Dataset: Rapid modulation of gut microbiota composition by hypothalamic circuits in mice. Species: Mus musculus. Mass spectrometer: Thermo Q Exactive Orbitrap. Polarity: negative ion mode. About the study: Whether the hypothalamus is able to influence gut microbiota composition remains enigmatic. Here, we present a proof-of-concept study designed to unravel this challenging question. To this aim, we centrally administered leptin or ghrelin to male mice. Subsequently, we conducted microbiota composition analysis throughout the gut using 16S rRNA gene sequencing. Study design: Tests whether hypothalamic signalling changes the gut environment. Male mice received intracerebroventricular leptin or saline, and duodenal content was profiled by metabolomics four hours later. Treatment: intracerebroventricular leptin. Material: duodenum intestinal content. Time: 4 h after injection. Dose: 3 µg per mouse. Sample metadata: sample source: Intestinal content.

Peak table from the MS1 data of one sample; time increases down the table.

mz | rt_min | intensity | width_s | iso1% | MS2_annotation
251.1038 | 10.05 | 1.0e6 | 13 | - |
174.0417 | 10.10 | 1.8e6 | 13 | - |
245.9843 | 10.10 | 1.5e6 | 29 | - |
231.9321 | 10.15 | 1.4e7 | 67 | - |
61.9883 | 10.15 | 4.4e6 | 13 | - |
315.1675 | 10.15 | 1.5e6 | 13 | 13 |
232.9314 | 10.15 | 1.3e6 | 61 | 21 |
140.9873 | 10.15 | 1.0e6 | 38 | - |
351.1441 | 10.15 | 9.7e5 | 9 | 19 |
182.9975 | 10.21 | 5.2e6 | 13 | - |
101.0255 | 10.21 | 4.3e6 | 13 | - |
61.9883 | 10.26 | 4.8e6 | 35 | - |
337.0443 | 10.26 | 1.4e6 | 10 | - | C10H14N2O9P-
187.9427 | 10.26 | 1.3e6 | 70 | 3 |
152.9970 | 10.31 | 1.5e6 | 13 | - |
91.0014 | 10.31 | 1.4e6 | 22 | - |
254.9817 | 10.37 | 1.0e7 | 19 | 6 |
185.0228 | 10.37 | 1.6e6 | 13 | - |
173.0100 | 10.37 | 9.6e5 | 25 | 6 |
173.0940 | 10.42 | 1.0e6 | 13 | - |
91.0044 | 10.47 | 2.0e8 | 35 | 0 |
92.0077 | 10.47 | 4.7e6 | 103 | - |
120.0137 | 10.47 | 2.4e6 | 16 | 3 |
366.0802 | 10.52 | 2.7e6 | 13 | - |
206.1040 | 10.52 | 2.4e6 | 19 | 8 |
61.9883 | 10.58 | 7.0e6 | 19 | - |
89.0251 | 10.58 | 4.2e6 | 60 | - |
130.0886 | 10.58 | 3.7e6 | 13 | 6 |
117.0206 | 10.58 | 3.5e6 | 22 | 6 |
128.0366 | 10.58 | 3.1e6 | 41 | 5 |
225.0621 | 10.58 | 2.9e6 | 16 | 9 |
148.0450 | 10.58 | 2.8e6 | 13 | - |
179.0571 | 10.58 | 2.0e6 | 16 | 6 |
164.0727 | 10.58 | 2.0e6 | 16 | 10 |
111.0213 | 10.58 | 1.9e6 | 16 | 4 |
209.0673 | 10.58 | 1.3e6 | 16 | 7 |
115.0050 | 10.58 | 1.3e6 | 83 | 4 |
116.0730 | 10.58 | 9.1e5 | 19 | - |
217.1199 | 10.63 | 3.7e6 | 9 | 8 |
301.1518 | 10.63 | 1.6e6 | 13 | - |
170.9979 | 10.63 | 9.3e5 | 19 | - |
244.1304 | 10.63 | 9.2e5 | 13 | - |
128.9609 | 10.79 | 9.6e7 | 10 | 2 |
296.8822 | 10.79 | 5.6e6 | 16 | 4 |
212.9215 | 10.79 | 5.2e6 | 16 | 3 |
380.8437 | 10.79 | 2.2e6 | 13 | - |
124.0087 | 10.95 | 2.6e8 | 10 | 2 |
91.0044 | 10.95 | 2.1e8 | 13 | 0 |
249.0222 | 10.95 | 2.6e7 | 10 | - | C4H13N2O6S2-
207.9694 | 10.95 | 1.2e7 | 13 | - |
125.0080 | 10.95 | 2.0e6 | 10 | - |
79.9573 | 10.95 | 1.4e6 | 10 | - |
125.0057 | 10.95 | 8.5e5 | 10 | - |
231.9319 | 11.11 | 4.3e6 | 16 | - |
128.0366 | 11.11 | 1.5e6 | 22 | - |
160.0626 | 11.11 | 1.5e6 | 13 | - |
126.9372 | 11.11 | 9.6e5 | 16 | - |
304.1513 | 11.11 | 8.6e5 | 10 | - | C12H22N3O6-
118.0523 | 11.16 | 5.8e7 | 13 | 5 |
133.0155 | 11.16 | 5.4e7 | 32 | 1 |
123.0627 | 11.16 | 7.0e6 | 13 | - |
61.9883 | 11.16 | 4.9e6 | 13 | - |
331.1624 | 11.16 | 2.4e6 | 10 | - |
74.0249 | 11.16 | 2.1e6 | 13 | - |
135.0311 | 11.16 | 2.0e6 | 16 | - |
115.0050 | 11.16 | 1.2e6 | 32 | - |
500.2467 | 11.16 | 9.0e5 | 10 | - |
130.0634 | 11.27 | 9.1e7 | 9 | 4 |
176.0686 | 11.27 | 2.4e6 | 9 | - |
131.0604 | 11.27 | 9.2e5 | 9 | - |
91.0044 | 11.32 | 2.2e8 | 19 | 0 |
245.0433 | 11.32 | 1.0e7 | 13 | - | C6H14O8P-
92.0077 | 11.32 | 4.9e6 | 83 | - |
198.0503 | 11.32 | 1.2e6 | 16 | - |
110.9866 | 11.37 | 6.7e6 | 13 | - |
78.9594 | 11.37 | 9.4e5 | 13 | - |
159.0786 | 11.42 | 1.7e6 | 13 | - |
108.0137 | 11.42 | 1.6e6 | 10 | - |
203.1043 | 11.42 | 9.0e5 | 10 | - |
245.9843 | 11.48 | 8.7e5 | 19 | - |
146.0471 | 11.53 | 1.1e8 | 13 | 5 |
128.0367 | 11.53 | 4.4e6 | 16 | 5 |
306.0767 | 11.59 | 4.1e7 | 13 | - |
346.0560 | 11.59 | 5.4e6 | 13 | 11 | adenosine 5'-monophosphate, C10H14N5O7P [M-H]-
214.0340 | 11.59 | 1.8e6 | 16 | - |
328.0585 | 11.64 | 4.7e6 | 13 | 10 |
396.0460 | 11.64 | 2.5e6 | 10 | - |
414.0432 | 11.64 | 1.0e6 | 16 | - |
464.0332 | 11.64 | 9.3e5 | 10 | - |
112.9870 | 11.69 | 1.9e8 | 19 | 2 |
180.9741 | 11.69 | 4.0e7 | 16 | 3 |
248.9606 | 11.69 | 3.7e7 | 16 | 4 |
316.9482 | 11.69 | 2.3e7 | 13 | 6 |
384.9354 | 11.69 | 1.2e7 | 13 | 7 |
452.9225 | 11.69 | 6.9e6 | 13 | 7 |
520.9093 | 11.69 | 3.8e6 | 13 | 11 |
588.8975 | 11.69 | 2.5e6 | 13 | 10 |
225.0621 | 11.69 | 1.6e6 | 16 | - |
656.8858 | 11.69 | 1.3e6 | 13 | - |
112.9832 | 11.75 | 1.2e6 | 16 | - |
91.0044 | 11.85 | 1.9e8 | 13 | - |
145.0630 | 11.85 | 1.2e7 | 13 | 5 |
213.0500 | 11.85 | 4.5e6 | 13 | - |
281.0365 | 11.85 | 1.5e6 | 13 | - |
323.0286 | 11.85 | 1.3e6 | 13 | - |
349.0243 | 11.85 | 9.0e5 | 10 | - |
129.9769 | 11.96 | 8.9e5 | 16 | - |
131.0475 | 12.01 | 2.2e7 | 13 | 5 |
104.0364 | 12.01 | 9.2e6 | 10 | - |
172.0238 | 12.01 | 1.7e6 | 10 | - |
199.0343 | 12.01 | 1.4e6 | 13 | - |
171.0075 | 12.07 | 2.9e6 | 13 | 3 |
132.0315 | 12.12 | 2.0e7 | 13 | 4 |
133.0156 | 12.12 | 1.8e7 | 13 | 4 |
231.0184 | 12.12 | 1.3e7 | 10 | 5 |
213.0081 | 12.12 | 2.3e6 | 10 | - |
149.0466 | 12.12 | 1.3e6 | 13 | - |
137.0419 | 12.12 | 9.6e5 | 13 | - |
219.0991 | 12.23 | 1.1e6 | 13 | - |
61.9883 | 12.34 | 4.1e6 | 29 | - |
89.0251 | 12.39 | 3.8e6 | 129 | - |
261.0283 | 12.39 | 1.8e6 | 13 | - | C6H13O9S-
93.0088 | 12.39 | 1.7e6 | 13 | - |
118.0523 | 12.44 | 2.5e6 | 80 | - |
146.9672 | 12.44 | 1.8e6 | 32 | - |
175.0734 | 12.50 | 1.4e6 | 19 | 8 |
128.0367 | 12.55 | 2.3e6 | 19 | - |
174.0894 | 12.60 | 9.1e6 | 13 | 6 |
131.0839 | 12.60 | 1.9e6 | 13 | - |
237.0844 | 12.60 | 1.4e6 | 13 | - |
91.0044 | 12.71 | 2.0e8 | 68 | - |
214.0493 | 12.71 | 2.4e7 | 10 | 5 |
149.9956 | 12.71 | 1.4e6 | 161 | - |
91.0014 | 12.82 | 1.4e6 | 55 | - |
261.0284 | 12.87 | 6.6e6 | 13 | 6 |
134.0189 | 12.87 | 8.8e5 | 58 | - |
96.9705 | 12.93 | 3.8e6 | 26 | - |
231.9320 | 12.93 | 2.0e6 | 61 | - |
273.0378 | 12.93 | 1.5e6 | 13 | - |
142.9762 | 12.93 | 9.0e5 | 26 | - |
194.9472 | 12.93 | 8.8e5 | 16 | - |
112.0530 | 12.98 | 1.7e6 | 74 | - |
245.9843 | 12.98 | 1.3e6 | 61 | - |
195.0518 | 13.03 | 1.4e6 | 87 | 8 |
61.9883 | 13.25 | 5.4e6 | 61 | - |
146.9672 | 13.30 | 1.6e6 | 23 | - |
91.0044 | 13.36 | 2.0e8 | 29 | - |
112.0530 | 13.41 | 2.3e6 | 32 | - |
302.1013 | 13.46 | 6.5e7 | 13 | 10 |
242.0802 | 13.46 | 6.6e6 | 13 | 6 |
559.2046 | 13.46 | 3.1e6 | 13 | 22 |
91.0044 | 13.62 | 2.0e8 | 45 | - |
61.9883 | 13.62 | 4.2e6 | 13 | - |
161.0579 | 13.62 | 9.5e5 | 13 | - |
231.9319 | 13.68 | 1.6e6 | 26 | - |
191.0681 | 13.95 | 9.9e5 | 13 | - |
80.9752 | 14.05 | 1.1e6 | 13 | - |
61.9883 | 14.11 | 6.5e6 | 51 | - |
146.9672 | 14.11 | 4.2e6 | 45 | - |
91.0044 | 14.16 | 1.9e8 | 29 | 2 |
245.9843 | 14.16 | 1.7e6 | 61 | 3 |
80.9752 | 14.21 | 8.6e5 | 13 | - |
158.9796 | 14.38 | 3.7e6 | 109 | 12 |
93.0086 | 14.48 | 2.1e6 | 87 | - |
80.9753 | 14.48 | 1.9e6 | 42 | - |
117.0206 | 14.48 | 1.8e6 | 13 | 5 |
228.0649 | 14.59 | 2.9e7 | 16 | 6 |
133.0155 | 14.59 | 8.0e6 | 22 | 4 |
168.0441 | 14.59 | 4.5e6 | 16 | 4 |
411.1305 | 14.59 | 1.0e6 | 16 | 11 |
112.0530 | 14.64 | 2.9e6 | 51 | - |
93.0089 | 14.70 | 1.8e6 | 19 | - |
89.0251 | 14.75 | 3.9e6 | 61 | - |
61.9882 | 14.75 | 2.3e6 | 10 | - |
91.0044 | 14.80 | 2.2e8 | 26 | - |
146.9671 | 14.91 | 9.7e5 | 13 | - |
61.9883 | 15.02 | 5.3e6 | 29 | - |
194.9283 | 15.07 | 1.6e7 | 13 | - |
96.9610 | 15.07 | 1.1e7 | 13 | - |
231.9319 | 15.07 | 1.1e6 | 22 | - |
93.0089 | 15.12 | 1.8e6 | 29 | - |
91.0044 | 15.39 | 2.2e8 | 35 | - |
128.0366 | 15.39 | 5.5e6 | 118 | 5 |
160.8431 | 15.39 | 1.2e6 | 58 | 3 |
146.9671 | 15.44 | 3.8e6 | 19 | - |
112.0530 | 15.44 | 3.1e6 | 122 | - |
91.0044 | 15.50 | 2.0e8 | 13 | - |
149.9956 | 15.50 | 9.9e5 | 151 | - |
187.8618 | 15.82 | 1.3e6 | 54 | 4 |
61.9883 | 15.87 | 6.9e6 | 35 | - |
91.0044 | 15.97 | 2.3e8 | 29 | 0 |
92.0077 | 15.97 | 5.4e6 | 45 | - |
93.0087 | 16.13 | 2.0e6 | 16 | - |
154.0634 | 16.19 | 1.2e7 | 16 | 6 |
163.0746 | 16.19 | 2.9e6 | 13 | - |
217.0583 | 16.19 | 1.7e6 | 16 | 7 |
61.9883 | 16.29 | 6.4e6 | 39 | - |
89.0251 | 16.45 | 4.0e6 | 93 | - |
173.1053 | 16.51 | 6.8e6 | 13 | 6 |
160.8431 | 16.72 | 1.1e6 | 16 | - |
